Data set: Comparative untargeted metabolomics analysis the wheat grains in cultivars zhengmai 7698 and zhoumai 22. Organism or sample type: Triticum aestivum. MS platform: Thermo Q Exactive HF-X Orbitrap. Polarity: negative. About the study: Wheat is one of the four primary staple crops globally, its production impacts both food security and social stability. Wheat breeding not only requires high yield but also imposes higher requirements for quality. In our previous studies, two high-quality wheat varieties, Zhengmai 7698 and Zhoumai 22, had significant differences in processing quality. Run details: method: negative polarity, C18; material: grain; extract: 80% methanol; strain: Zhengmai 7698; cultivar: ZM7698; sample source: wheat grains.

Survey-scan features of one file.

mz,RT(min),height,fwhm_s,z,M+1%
666.2486,1.40,2.0e6,12,-,-
509.1989,1.40,2.0e6,4,-,-
129.9320,1.40,1.9e6,8,-,-
801.2481,1.40,1.9e6,10,-,-
218.0664,1.40,1.8e6,8,-,-
137.2942,1.40,1.7e6,6,-,-
154.9976,1.40,1.7e6,5,-,-
647.2037,1.40,1.6e6,3,-,-
259.0572,1.40,1.5e6,7,-,-
129.9346,1.40,1.5e6,8,-,-
324.0318,1.40,1.3e6,5,-,-
1161.8778,1.40,1.3e6,5,2,219
295.1031,1.41,8.1e6,11,-,-
605.1936,1.41,8.0e6,11,1,26
850.2250,1.41,7.7e6,9,-,-
221.4651,1.41,5.2e6,5,-,-
1035.3255,1.41,4.6e6,8,-,-
693.2099,1.41,4.6e6,8,-,-
112.0373,1.41,4.5e6,11,-,-
691.1850,1.41,3.5e6,8,-,-
561.1673,1.41,3.3e6,9,-,-
195.0326,1.41,3.3e6,9,-,-
134.0460,1.41,2.6e6,8,-,-
112.0398,1.41,2.6e6,9,-,-
794.2578,1.41,2.2e6,8,-,-
249.0613,1.41,1.8e6,4,-,-
137.2915,1.41,1.7e6,10,-,-
531.2045,1.41,1.7e6,3,-,-
943.2545,1.41,1.7e6,16,-,-
799.2732,1.41,1.6e6,9,-,-
189.0397,1.41,1.4e6,8,-,-
785.2566,1.42,8.2e6,9,1,46
810.2455,1.42,7.8e6,12,1,35
111.9284,1.42,6.0e6,10,-,-
1313.4241,1.42,6.0e6,10,1,64
688.1712,1.42,4.7e6,9,-,-
300.9882,1.42,4.1e6,8,-,-
967.3156,1.42,3.7e6,8,1,43
308.0721,1.42,3.6e6,13,-,-
203.1030,1.42,3.4e6,13,-,-
223.0278,1.42,3.2e6,6,-,-
592.1811,1.42,2.7e6,12,-,-
825.2528,1.42,2.4e6,6,-,-
160.0606,1.42,2.4e6,8,-,-
125.7899,1.42,2.4e6,12,-,-
187.0240,1.42,2.3e6,5,-,-
611.1449,1.42,2.3e6,10,-,-
475.1498,1.42,1.8e6,13,-,-
565.1618,1.42,1.5e6,5,-,-
1197.3752,1.42,1.4e6,8,-,-
1308.9017,1.42,1.3e6,10,-,-
1165.3475,1.42,1.3e6,6,-,-
328.0965,1.42,1.3e6,3,-,-
285.0649,1.43,4.8e6,8,-,-
144.0444,1.43,4.5e6,7,-,-
695.1888,1.43,3.7e6,8,-,-
1206.3631,1.43,3.2e6,11,-,-
131.0338,1.43,2.4e6,10,-,-
125.7927,1.43,1.9e6,12,-,-
112.1509,1.43,1.3e6,4,-,-
115.9235,1.43,1.2e6,8,-,-
500.1591,1.43,1.2e6,6,-,-
753.2273,1.43,1.2e6,12,-,-
341.1404,1.44,4.7e6,14,-,-
503.2182,1.44,4.4e6,10,-,-
133.0201,1.44,4.3e6,8,-,-
132.9859,1.44,4.1e6,5,-,-
653.2149,1.44,3.3e6,11,-,-
1475.4778,1.44,2.7e6,9,1,67
230.0666,1.44,2.6e6,6,-,-
274.0932,1.44,1.7e6,3,-,-
114.0296,1.44,1.5e6,10,-,-
663.2011,1.44,1.3e6,3,-,-
323.0982,1.45,5.0e6,13,-,-
471.1353,1.45,3.2e6,9,-,-
1187.3451,1.45,2.7e6,10,-,-
503.0938,1.45,2.7e6,7,-,-
182.0451,1.45,2.5e6,9,-,-
611.1935,1.45,2.0e6,8,-,-
769.2275,1.45,1.8e6,5,-,-
261.0073,1.45,1.6e6,10,-,-
416.1491,1.45,1.2e6,3,-,-
503.1056,1.46,5.0e6,11,-,-
341.2186,1.46,4.9e6,5,-,-
485.1508,1.46,4.4e6,11,-,-
341.1473,1.46,4.0e6,9,-,-
177.0396,1.46,3.8e6,13,-,-
503.2310,1.46,3.7e6,9,-,-
1172.3923,1.46,3.1e6,8,-,-
130.0498,1.46,2.5e6,9,-,-
539.0763,1.46,2.4e6,5,-,-
1153.3777,1.46,2.3e6,8,-,-
1493.4879,1.46,2.0e6,5,-,-
313.1140,1.46,2.0e6,9,-,-
549.2449,1.46,1.8e6,10,-,-
522.1796,1.46,1.8e6,10,-,-
664.2302,1.46,1.8e6,6,-,-
116.0704,1.46,1.6e6,13,-,-
696.2275,1.46,1.5e6,4,-,-
547.1880,1.46,1.3e6,6,-,-
133.0187,1.47,5.9e6,4,-,-
1105.3056,1.47,2.9e6,17,-,-
539.3636,1.47,2.7e6,5,-,-
197.0448,1.47,2.5e6,5,-,-
191.0662,1.47,2.5e6,3,-,-
764.1919,1.47,2.1e6,21,-,-
377.2174,1.47,2.0e6,6,-,-
445.1827,1.47,1.9e6,11,-,-
1008.2711,1.47,1.5e6,4,-,-
678.2111,1.47,1.5e6,3,-,-
474.1651,1.47,1.4e6,7,-,-
341.1281,1.48,8.1e6,6,-,-
142.0498,1.48,5.9e6,10,-,-
241.0350,1.48,5.2e6,4,-,-
341.0772,1.48,5.1e6,9,-,-
549.2066,1.48,4.0e6,6,-,-
740.2473,1.48,3.8e6,11,-,-
539.1765,1.48,3.7e6,5,-,-
528.1566,1.48,3.4e6,9,-,-
153.0546,1.48,3.2e6,5,-,-
549.1029,1.48,2.5e6,6,-,-
309.1120,1.49,4.8e6,10,-,-
133.0090,1.49,4.5e6,5,-,-
894.7633,1.49,2.7e6,8,-,-
133.0228,1.49,2.5e6,13,-,-
693.2570,1.49,1.7e6,3,-,-
1137.8429,1.49,1.5e6,7,-,-
1367.4212,1.49,1.2e6,4,-,-
925.2414,1.49,1.1e6,7,-,-
503.3812,1.50,3.6e6,3,-,-
503.0672,1.50,2.4e6,3,-,-
251.0770,1.50,1.3e6,11,-,-
593.1570,1.50,1.1e6,8,-,-
675.1381,1.51,2.4e6,18,-,-
475.1666,1.51,1.5e6,6,-,-
1476.4806,1.51,1.3e6,3,-,-
975.2893,1.52,3.6e6,9,2,64
1056.3139,1.52,2.7e6,10,2,79
387.2524,1.52,1.9e6,9,-,-
1106.3087,1.52,1.5e6,9,-,-
763.1889,1.53,7.0e6,22,-,-
221.4745,1.53,3.6e6,6,-,-
894.2615,1.53,3.2e6,8,1,50
813.2364,1.53,2.5e6,7,2,65
1030.3158,1.53,2.3e6,11,-,-
1137.3404,1.53,1.4e6,9,-,-
885.2582,1.53,1.3e6,5,-,-
1147.3491,1.53,1.1e6,6,-,-
459.1358,1.53,1.0e6,10,-,-
341.1609,1.54,3.8e6,12,-,-
133.0026,1.54,2.1e6,5,-,-
341.0517,1.54,2.0e6,6,-,-
387.1761,1.54,1.5e6,4,-,-
1061.2481,1.54,1.3e6,7,-,-
804.7320,1.54,1.1e6,5,-,-
690.2098,1.55,4.3e6,9,1,24
417.1250,1.55,3.9e6,11,-,-
800.2395,1.55,2.6e6,21,-,-
1163.3322,1.55,2.1e6,13,-,-
561.1201,1.55,2.0e6,13,-,-
736.1365,1.55,1.9e6,8,-,-
976.2896,1.55,1.6e6,6,-,-
471.0754,1.55,1.4e6,10,-,-
1191.3628,1.55,1.3e6,12,-,-
1060.2417,1.55,1.2e6,6,-,-
579.1775,1.55,4.1e6,12,1,30
133.0420,1.55,2.8e6,9,-,-
867.2591,1.55,2.5e6,12,1,51
832.2282,1.55,2.2e6,13,-,-
898.1890,1.55,2.0e6,10,-,-
340.9846,1.55,1.7e6,3,-,-
737.2362,1.55,1.6e6,17,-,-
123.0077,1.55,1.4e6,197,-,-
503.0929,1.55,1.4e6,6,-,-
586.0472,1.55,1.4e6,9,-,-
1031.3170,1.55,1.0e6,6,-,-
133.0160,1.56,7.1e6,11,-,-
633.1282,1.56,3.9e6,20,-,-
913.2654,1.56,3.5e6,13,1,44
1075.3180,1.56,3.1e6,11,1,42
751.2128,1.56,2.2e6,14,-,-
1065.2874,1.56,1.6e6,7,-,-
621.0974,1.56,1.5e6,11,-,-
804.2304,1.56,1.3e6,7,-,-
498.1163,1.56,1.1e6,11,-,-
439.0747,1.57,6.5e6,12,1,15
607.1269,1.57,2.9e6,12,-,-
354.0611,1.57,2.7e6,9,-,-
603.1275,1.57,1.7e6,11,-,-
1029.3122,1.58,4.8e6,13,-,-
409.0963,1.58,4.6e6,12,1,24
525.1440,1.58,3.6e6,12,1,21
340.9984,1.58,2.2e6,10,-,-
341.0769,1.58,1.7e6,6,-,-
899.1952,1.58,1.3e6,11,-,-
383.1193,1.59,2.6e6,10,-,-
717.1706,1.59,2.5e6,16,1,36
965.2299,1.59,1.5e6,9,-,-
687.1963,1.59,1.4e6,12,-,-
555.1176,1.60,1.3e6,13,-,-
1001.2808,1.60,1.1e6,10,-,-
660.1693,1.61,3.2e6,16,-,-
821.2183,1.62,2.0e6,13,-,-
497.1128,1.63,5.8e6,12,-,-
119.0335,1.63,2.4e6,3,-,-
737.7382,1.63,1.1e6,10,2,55
733.2023,1.64,2.2e6,8,1,33
455.1019,1.65,6.9e6,13,-,-
1127.2822,1.65,1.2e6,9,-,-
425.0609,1.65,1.1e6,11,-,-
799.2363,1.66,5.7e6,21,-,-
341.1279,1.66,2.9e6,4,-,-
113.0232,1.66,2.1e6,38,-,-
133.0253,1.66,1.8e6,8,-,-
549.2061,1.66,1.7e6,5,-,-
779.2078,1.66,1.7e6,9,1,30
221.4771,1.66,1.3e6,5,-,-
440.0257,1.66,1.2e6,9,-,-
621.1885,1.66,1.0e6,17,-,-
587.1150,1.67,2.2e6,10,-,-
441.0336,1.67,1.5e6,9,-,-
119.0336,1.68,2.4e6,6,-,-
456.1055,1.68,1.1e6,10,-,-
341.0775,1.68,1.1e6,5,-,-
818.2628,1.69,1.1e6,16,2,80
133.0418,1.71,2.6e6,9,-,-
899.2891,1.71,1.1e6,8,-,-
252.9635,1.73,3.0e6,6,-,-
133.0075,1.73,3.0e6,8,-,-
222.9832,1.73,2.1e6,9,-,-
132.9841,1.74,3.0e6,9,-,-
201.0011,1.74,2.9e6,8,-,-
216.9662,1.74,1.6e6,8,-,-
347.0231,1.74,1.3e6,8,-,-
232.9388,1.74,1.1e6,7,-,-
133.0084,1.75,2.6e6,4,-,-
117.0181,1.76,3.9e6,7,-,-
623.1130,1.76,1.3e6,16,-,-
133.0021,1.76,1.1e6,5,-,-
144.9908,1.78,1.3e6,26,-,-
557.0808,1.78,1.0e6,16,-,-
602.0793,1.78,1.0e6,16,-,-
164.9467,1.79,1.1e6,33,-,-
414.0433,1.80,1.2e6,6,-,-
619.1737,1.81,4.3e6,7,1,25
122.0236,1.86,1.8e6,26,-,-
701.1917,1.88,4.9e6,5,1,29
337.0778,1.88,4.8e6,5,1,13
763.1849,1.88,3.1e6,6,1,24
733.2028,1.88,2.6e6,6,1,33
779.2082,1.88,2.5e6,5,1,29
362.0507,1.88,1.9e6,7,1,12
603.1781,1.89,2.0e6,7,1,31
781.2263,1.89,1.5e6,5,1,26
687.1969,1.89,1.4e6,6,1,26
509.1988,1.90,2.8e6,5,1,23
445.1828,1.90,2.1e6,5,1,22
499.1702,1.90,1.3e6,5,1,24
463.1937,1.90,1.0e6,5,-,-
188.0558,1.91,2.8e6,7,1,8
540.0540,1.91,1.9e6,8,1,15
158.0450,1.91,1.3e6,9,-,-
144.0768,1.93,4.0e6,6,1,6
182.9904,1.93,3.3e6,11,1,6
457.1203,1.93,1.0e6,11,-,-
173.0447,1.94,2.5e6,20,-,-
218.0665,1.95,1.0e6,10,-,-
827.2682,1.97,3.4e6,8,1,35
111.0076,1.99,8.4e6,8,-,-
128.0342,1.99,6.4e6,10,-,-
167.0203,2.00,1.6e6,7,-,-
359.9960,2.01,1.9e6,8,1,16
396.0459,2.01,1.7e6,8,1,14
426.0242,2.01,1.6e6,14,1,14
254.0782,2.01,1.4e6,8,-,-
344.0323,2.02,2.4e6,8,1,16
520.0858,2.02,1.5e6,8,1,22
288.0660,2.02,1.5e6,9,-,-
635.1432,2.02,1.4e6,6,1,22
358.9882,2.02,1.4e6,8,-,-
350.0403,2.02,1.3e6,9,-,-
228.0987,2.02,1.1e6,8,-,-
159.0290,2.03,3.0e6,20,1,7
404.0435,2.03,2.0e6,9,1,12
390.0291,2.03,1.6e6,8,1,16
157.0107,2.05,1.5e6,19,-,-
306.0976,2.05,1.1e6,8,1,20
128.0342,2.06,7.8e6,5,-,-
190.9714,2.08,1.3e6,7,-,-
129.0182,2.09,6.9e6,14,-,-
116.9273,2.09,3.1e6,47,-,-
249.0550,2.09,1.8e6,11,1,12
203.0192,2.11,3.2e6,8,1,8
161.0447,2.14,8.0e6,58,1,8
191.0322,2.15,1.1e6,4,-,-
191.0271,2.16,3.2e6,7,-,-
190.9960,2.18,1.1e6,9,-,-
191.0088,2.19,3.5e6,11,1,7
190.9691,2.19,2.9e6,2,-,-
128.9585,2.19,2.6e6,203,-,-
190.9989,2.20,1.7e6,3,-,-
191.0284,2.21,3.7e6,8,-,-
191.0057,2.21,2.0e6,9,1,13
280.9891,2.23,5.4e6,13,1,10
213.0012,2.23,5.1e6,12,1,8
289.9367,2.23,3.6e6,15,-,-
310.9691,2.23,1.9e6,15,1,13
248.9781,2.23,1.2e6,13,-,-
269.0701,2.23,1.2e6,12,-,-
427.0106,2.24,4.3e6,8,1,14
204.0872,2.24,4.1e6,17,1,9
259.0071,2.24,4.0e6,13,-,-
235.0457,2.24,2.0e6,10,-,-
274.9722,2.24,1.9e6,12,-,-
435.9582,2.24,1.9e6,7,1,38
448.9929,2.24,1.5e6,9,1,15
232.9880,2.25,1.3e6,17,-,-
234.9837,2.26,1.7e6,13,1,8
217.0350,2.26,1.2e6,22,-,-
191.0652,2.26,2.4e6,5,-,-
160.0607,2.32,2.1e6,30,-,-
288.1202,2.32,1.1e6,10,-,-
177.0761,2.34,1.1e6,27,-,-
133.0496,2.35,3.1e6,32,-,-
141.0184,2.35,1.5e6,6,-,-
151.0253,2.38,2.0e6,9,-,-
196.0221,2.38,1.7e6,11,-,-
168.0659,2.38,1.2e6,9,1,11
142.0500,2.39,6.9e6,15,-,-
130.0499,2.39,2.8e6,45,1,6
172.0608,2.39,1.0e6,20,-,-
145.0133,2.40,1.2e6,13,-,-
141.0184,2.41,1.5e6,5,-,-
330.1196,2.43,1.5e6,10,1,15
142.0500,2.46,7.3e6,4,-,-
279.0391,2.46,6.6e6,11,1,13
289.0680,2.46,3.1e6,11,1,10
357.0553,2.47,1.1e6,9,1,12
164.8354,2.56,2.2e6,23,-,-
611.1454,2.57,2.3e6,12,1,27
244.9615,2.59,1.0e6,17,-,-
182.9905,2.60,5.2e6,16,-,-
252.9966,2.60,1.2e6,12,-,-
172.9617,2.61,1.1e6,16,-,-
137.0235,2.63,3.6e6,12,-,-
160.8413,2.63,6.5e6,23,1,3
223.0280,2.76,1.3e6,19,-,-
170.0452,2.80,1.5e6,22,1,8
260.0235,2.81,1.2e6,12,1,10
206.9883,2.82,1.7e6,19,-,-
185.0062,2.83,1.8e6,25,1,6
200.9713,2.83,1.0e6,22,-,-
141.0184,2.89,1.6e6,38,-,-
180.0660,2.90,5.9e6,14,-,-
248.0541,2.91,2.5e6,14,1,10
137.0235,2.93,3.5e6,16,-,-
256.9552,3.02,1.2e6,123,-,-
132.8669,3.08,3.9e6,50,-,-
134.0462,3.13,4.2e6,31,-,-
142.0500,3.14,4.3e6,10,-,-
132.8669,3.18,3.7e6,3,-,-
137.0234,3.23,3.3e6,3,-,-
173.0449,3.27,3.9e6,37,-,-
137.0234,3.27,3.4e6,12,-,-
141.0184,3.28,1.6e6,8,-,-
263.0441,3.42,1.0e6,15,1,11
134.0462,3.44,7.4e6,17,-,-
141.0184,3.44,1.6e6,4,1,8
227.0671,3.44,1.3e6,14,1,12
137.0234,3.48,3.4e6,22,-,-
141.0184,3.48,1.6e6,3,-,-
142.0500,3.50,7.0e6,31,-,-
141.0184,3.50,1.5e6,3,-,-
178.9772,3.51,3.1e6,177,-,-
266.0896,3.51,1.2e6,21,1,11
210.0380,3.53,1.1e6,36,-,-
312.0952,3.54,5.9e6,17,1,12
302.0663,3.55,4.0e6,17,1,10
130.0863,3.55,1.3e6,69,1,7
161.0447,3.56,7.1e6,22,-,-
141.0184,3.57,1.5e6,2,-,-
141.0184,3.60,1.6e6,2,-,-
295.1036,3.60,4.5e6,19,1,12
143.0340,3.62,2.8e6,42,1,8
132.8669,3.63,3.8e6,12,-,-
132.8669,3.68,4.1e6,8,-,-
141.0184,3.69,1.6e6,11,-,-
205.0350,3.75,3.2e6,22,1,8
206.9723,3.79,2.1e6,186,-,-
132.8668,3.79,4.0e6,2,-,-
132.8669,3.85,4.1e6,3,-,-
134.8644,3.87,4.4e6,80,-,-
141.0184,3.87,1.4e6,2,-,-
141.0184,3.93,1.5e6,6,-,-
134.8644,3.97,4.7e6,5,-,-
132.8669,3.99,4.1e6,5,-,-
141.0184,4.05,1.5e6,3,-,-
141.0184,4.08,1.5e6,5,-,-
132.8669,4.09,4.5e6,12,-,-
134.8644,4.09,4.5e6,2,-,-
